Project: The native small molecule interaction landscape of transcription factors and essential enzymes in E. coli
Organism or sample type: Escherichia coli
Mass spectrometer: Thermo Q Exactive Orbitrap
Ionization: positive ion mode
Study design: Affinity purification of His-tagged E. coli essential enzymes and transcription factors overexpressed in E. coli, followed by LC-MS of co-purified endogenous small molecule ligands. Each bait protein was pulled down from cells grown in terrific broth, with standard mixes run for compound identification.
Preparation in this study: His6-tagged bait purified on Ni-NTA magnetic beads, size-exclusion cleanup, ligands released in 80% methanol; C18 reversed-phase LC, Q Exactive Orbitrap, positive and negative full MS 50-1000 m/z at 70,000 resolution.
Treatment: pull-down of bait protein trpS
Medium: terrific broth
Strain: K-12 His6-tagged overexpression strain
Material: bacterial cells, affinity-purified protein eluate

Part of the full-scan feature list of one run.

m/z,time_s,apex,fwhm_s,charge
1026.730,78,7.2e4,7,-
288.065,80,6.5e4,18,-
292.180,81,6.5e4,27,-
322.036,84,7.1e4,36,-
159.149,84,6.8e4,7,-
415.035,84,5.4e4,13,-
407.967,85,6.9e4,7,-
117.986,86,6.9e4,26,-
164.920,86,6.5e4,15,-
184.188,86,6.0e4,12,-
146.153,87,6.9e4,16,-
319.189,87,6.0e4,26,-
341.995,89,4.7e4,15,-
637.113,89,3.9e4,12,-
304.026,91,7.0e4,20,-
108.081,91,5.7e4,26,-
111.065,92,4.6e4,11,-
132.138,95,5.0e4,11,-
531.147,96,5.3e4,14,-
143.154,97,4.7e4,15,-
742.754,99,5.2e4,10,-
255.219,102,5.2e4,5,-
447.848,104,3.7e4,14,-
826.735,105,5.8e4,8,-
407.967,105,4.8e4,15,-
146.925,105,4.6e4,13,-
448.861,105,3.4e4,9,-
932.699,106,5.3e4,8,-
260.885,109,5.6e4,38,-
162.148,109,3.1e4,13,-
222.961,110,4.2e4,13,-
146.153,110,3.4e4,9,-
354.048,111,4.3e4,10,-
698.764,112,5.3e4,15,-
235.139,114,8.1e4,19,-
327.855,115,5.1e4,31,-
158.985,116,5.7e4,17,-
159.149,116,4.0e4,13,-
603.977,118,3.6e4,15,-
326.858,121,6.7e4,23,-
238.245,121,5.6e4,26,-
156.918,121,4.4e4,9,-
143.154,121,3.5e4,9,-
356.855,123,7.5e4,38,-
154.922,124,7.9e4,35,-
218.045,124,4.3e4,13,-
221.891,125,7.1e4,76,-
241.231,125,5.0e4,21,-
202.083,127,6.2e4,35,-
396.847,128,7.6e4,42,-
160.901,128,4.9e4,15,-
581.996,128,4.1e4,13,-
198.039,128,3.2e4,10,-
134.117,129,4.5e4,10,-
118.259,129,4.1e4,12,-
261.883,130,6.8e4,51,-
117.147,132,7.8e4,23,-
204.246,132,4.0e4,14,-
462.818,133,4.8e4,28,-
111.065,133,2.8e4,31,-
146.925,134,7.2e4,35,-
258.216,136,3.1e4,14,-
242.028,137,6.9e4,68,-
709.185,137,6.3e4,205,-
196.070,137,6.3e4,85,-
283.056,137,4.3e4,6,-
116.107,138,4.5e4,24,-
217.084,138,4.4e4,10,-
139.987,138,3.8e4,17,-
146.153,143,4.1e4,28,-
273.035,144,3.6e4,19,-
329.246,144,3.4e4,8,-
176.057,146,6.2e4,58,-
294.170,146,3.6e4,8,-
202.975,147,3.8e4,17,-
195.066,148,4.3e4,17,-
240.221,148,3.5e4,31,-
493.407,151,6.7e4,90,-
137.115,152,4.0e4,17,-
198.039,152,2.9e4,12,-
200.980,153,7.9e4,54,-
615.909,153,3.0e4,12,-
217.084,156,4.7e4,42,-
162.906,156,3.9e4,24,-
279.084,157,7.0e4,63,-
322.171,157,4.3e4,55,-
303.103,159,5.0e4,23,-
118.259,160,3.9e4,47,-
233.043,161,4.5e4,49,-
317.218,161,4.0e4,28,-
224.257,162,3.3e4,13,-
117.959,164,5.5e4,62,-
443.973,164,4.0e4,17,-
222.889,164,4.0e4,8,-
146.153,164,4.0e4,31,-
295.168,164,3.8e4,14,-
201.069,164,3.4e4,32,-
118.086,165,5.3e4,14,-
498.014,165,4.1e4,12,-
287.064,166,4.7e4,12,-
202.975,166,3.4e4,12,-
204.246,166,3.2e4,12,-
263.069,168,3.9e4,9,-
117.986,168,3.2e4,24,-
338.009,169,5.2e4,44,-
159.149,169,5.0e4,67,-
339.007,171,3.3e4,15,-
364.189,173,7.8e4,76,-
298.017,173,7.6e4,88,-
258.023,174,4.1e4,12,-
480.298,175,4.0e4,9,-
261.073,177,7.3e4,58,-
266.896,177,3.3e4,9,-
704.799,177,2.9e4,15,-
180.101,178,4.4e4,27,-
219.085,178,3.8e4,35,-
143.154,178,3.3e4,6,-
137.115,179,6.9e4,12,-
139.987,179,5.8e4,31,-
282.044,179,5.7e4,14,-
192.052,180,7.5e4,28,-
134.117,180,4.6e4,32,-
293.243,182,5.3e4,28,-
457.997,182,4.0e4,10,-
295.168,182,3.5e4,12,-
129.957,186,3.6e4,13,-
224.257,188,4.0e4,14,-
118.225,189,3.1e4,14,-
234.076,192,2.9e4,6,-
117.959,193,4.3e4,10,-
137.115,194,6.3e4,50,-
380.873,194,5.3e4,19,-
302.228,197,5.1e4,20,-
282.044,197,3.8e4,9,-
404.178,198,5.7e4,10,-
329.246,200,5.3e4,32,-
468.331,200,3.8e4,12,-
158.985,201,6.6e4,42,-
139.987,201,5.0e4,13,-
118.150,202,4.7e4,12,-
151.131,202,4.0e4,10,-
118.259,203,3.0e4,8,-
204.251,205,5.5e4,52,-
302.034,206,6.9e4,104,-
260.063,206,5.0e4,15,-
317.210,207,3.4e4,10,-
469.276,210,5.2e4,6,-
194.117,210,4.6e4,28,-
152.070,211,4.4e4,32,-
240.221,211,4.0e4,10,-
372.285,212,6.7e4,15,-
575.111,212,6.6e4,81,-
404.179,212,5.5e4,8,-
367.148,212,5.1e4,12,-
224.257,212,2.8e4,8,-
399.160,215,4.5e4,20,-
118.151,215,4.4e4,15,-
877.817,215,4.3e4,59,-
241.230,216,5.1e4,9,-
139.987,219,4.4e4,18,-
329.244,220,5.5e4,15,-
377.178,220,5.2e4,8,-
192.052,220,4.5e4,18,-
314.902,220,2.7e4,13,-
453.227,221,3.9e4,12,-
202.216,221,3.3e4,18,-
146.153,223,5.7e4,12,-
158.986,223,5.3e4,31,-
164.143,223,3.3e4,10,-
603.952,225,3.4e4,13,-
196.070,228,4.3e4,22,-
877.818,229,4.4e4,17,-
125.113,232,3.9e4,17,-
180.101,232,3.9e4,12,-
132.138,233,5.7e4,123,-
293.172,234,5.5e4,18,-
493.406,237,4.0e4,20,-
381.190,237,3.7e4,10,-
531.147,238,6.7e4,79,-
235.331,239,8.0e4,5,-
105.131,241,4.7e4,18,-
317.218,242,5.6e4,61,-
319.167,244,4.1e4,18,-
238.247,246,3.7e4,12,-
118.020,246,3.4e4,15,-
324.169,247,6.1e4,20,-
121.130,247,5.3e4,9,-
186.221,248,5.8e4,36,-
317.210,248,4.3e4,15,-
520.291,248,4.0e4,22,-
139.987,250,6.6e4,22,-
381.190,250,5.6e4,8,-
341.995,250,5.1e4,26,-
159.149,250,3.4e4,15,-
404.179,251,5.3e4,42,-
314.902,252,4.6e4,13,-
224.257,252,4.0e4,13,-
233.079,252,3.1e4,12,-
204.251,255,4.6e4,17,-
309.168,255,4.0e4,23,-
240.221,255,3.5e4,18,-
260.063,256,5.2e4,8,-
575.111,256,5.0e4,43,-
183.185,262,4.6e4,8,-
202.216,264,5.0e4,33,-
295.237,266,5.0e4,15,-
121.130,266,4.8e4,11,-
164.929,267,4.8e4,18,-
238.245,269,7.6e4,12,-
158.985,269,4.4e4,27,-
192.052,269,3.9e4,13,-
317.218,270,5.0e4,28,-
493.407,270,4.4e4,32,-
118.150,271,4.9e4,15,-
118.259,271,4.9e4,61,-
180.101,271,4.2e4,14,-
224.257,273,5.0e4,23,-
364.187,274,5.8e4,18,-
204.251,275,7.3e4,15,-
152.070,275,5.7e4,31,-
317.210,280,5.3e4,74,-
118.225,280,3.6e4,18,-
399.160,281,7.1e4,29,-
364.187,281,5.4e4,19,-
181.130,283,4.8e4,31,-
144.138,283,4.3e4,29,-
137.115,284,4.4e4,13,-
183.185,284,3.8e4,12,-
181.100,285,4.6e4,9,-
158.985,285,3.9e4,15,-
459.111,287,5.2e4,26,-
232.087,287,5.2e4,14,-
120.131,287,4.4e4,15,-
377.178,289,7.5e4,95,-
309.168,289,4.3e4,19,-
397.136,290,7.0e4,11,-
509.140,292,6.1e4,19,-
525.082,292,6.0e4,14,-
204.251,292,4.9e4,11,-
186.221,293,5.9e4,22,-
192.174,294,7.2e4,14,-
181.130,294,5.1e4,15,-
240.221,297,5.2e4,22,-
292.180,297,5.2e4,8,-
115.964,298,4.5e4,8,-
877.818,299,4.9e4,58,-
329.245,301,6.1e4,9,-
121.130,303,5.2e4,17,-
126.127,304,5.6e4,24,-
355.196,304,5.2e4,9,-
342.197,306,6.2e4,19,-
202.216,306,4.9e4,17,-
118.095,306,4.3e4,9,-
493.407,306,3.7e4,15,-
204.251,312,6.4e4,29,-
709.184,312,5.0e4,25,-
324.169,313,6.2e4,40,-
514.252,313,5.8e4,34,-
202.216,313,4.4e4,24,-
118.020,313,4.0e4,18,-
381.190,317,5.9e4,36,-
137.115,318,5.9e4,15,-
877.818,318,5.7e4,19,-
241.230,318,5.1e4,8,-
242.284,318,4.3e4,9,-
459.110,320,6.9e4,14,-
118.259,321,5.2e4,38,-
372.284,321,3.5e4,8,-
363.147,322,8.0e4,25,-
255.219,322,4.7e4,6,-
329.246,325,6.4e4,36,-
342.197,325,4.0e4,13,-
369.150,326,7.6e4,47,-
419.118,326,5.7e4,41,-
366.149,327,7.7e4,34,-
267.246,329,7.2e4,8,-
241.230,330,5.4e4,19,-
292.180,331,6.9e4,20,-
180.101,331,5.9e4,48,-
326.053,332,6.9e4,28,-
152.070,332,5.9e4,23,-
126.127,332,4.7e4,9,-
164.143,334,7.0e4,67,-
240.221,334,4.6e4,8,-
208.938,336,6.9e4,31,-
404.179,336,5.5e4,25,-
1067.416,339,7.5e4,269,-
117.986,339,5.5e4,122,-
525.083,339,4.8e4,14,-
183.148,339,4.0e4,13,-
218.189,340,5.1e4,24,-
168.945,341,7.8e4,36,-
192.174,341,7.6e4,17,-
352.031,341,6.1e4,14,-
118.020,341,4.2e4,15,-
392.024,343,7.3e4,17,-
242.283,343,7.2e4,19,-
121.130,343,3.7e4,8,-
204.249,344,4.8e4,8,-
179.162,345,5.7e4,13,-
432.017,346,6.7e4,15,-
240.221,348,5.1e4,9,-
118.096,349,7.1e4,10,-
274.909,350,7.6e4,27,-
314.279,350,7.4e4,15,-
553.129,350,6.7e4,24,-
197.164,350,5.9e4,22,-
399.160,350,4.8e4,8,-
341.996,351,7.7e4,41,-
156.990,351,7.7e4,20,-
509.139,353,7.1e4,8,-
520.291,353,6.0e4,8,-
144.927,354,5.7e4,13,-
364.187,354,5.4e4,22,-
241.230,354,5.2e4,13,-
525.083,354,4.8e4,14,-
156.078,359,6.8e4,32,-
204.251,365,7.7e4,20,-
255.219,368,4.7e4,8,-
121.130,369,5.1e4,9,-
180.101,376,6.6e4,28,-
240.221,376,5.4e4,9,-
232.087,379,5.7e4,15,-
121.130,384,6.8e4,10,-
255.219,384,6.5e4,8,-
329.246,384,6.1e4,32,-
118.225,386,6.0e4,10,-
317.219,387,5.6e4,35,-
400.110,392,6.5e4,23,-
405.111,392,5.1e4,6,-
397.136,394,7.7e4,36,-
121.130,394,4.1e4,9,-
490.328,396,7.1e4,5,-
180.101,396,6.3e4,16,-
357.144,396,5.2e4,23,-
1377.014,397,5.8e4,15,-
128.953,398,7.6e4,30,-
317.219,407,7.5e4,12,-
118.020,407,7.0e4,12,-
401.108,412,7.4e4,10,-
1067.414,414,7.4e4,11,-
218.189,418,6.4e4,14,-
152.070,419,7.9e4,50,-
441.370,419,7.8e4,7,-
180.101,420,6.6e4,11,-
484.325,425,7.0e4,9,-
121.130,444,7.5e4,7,-
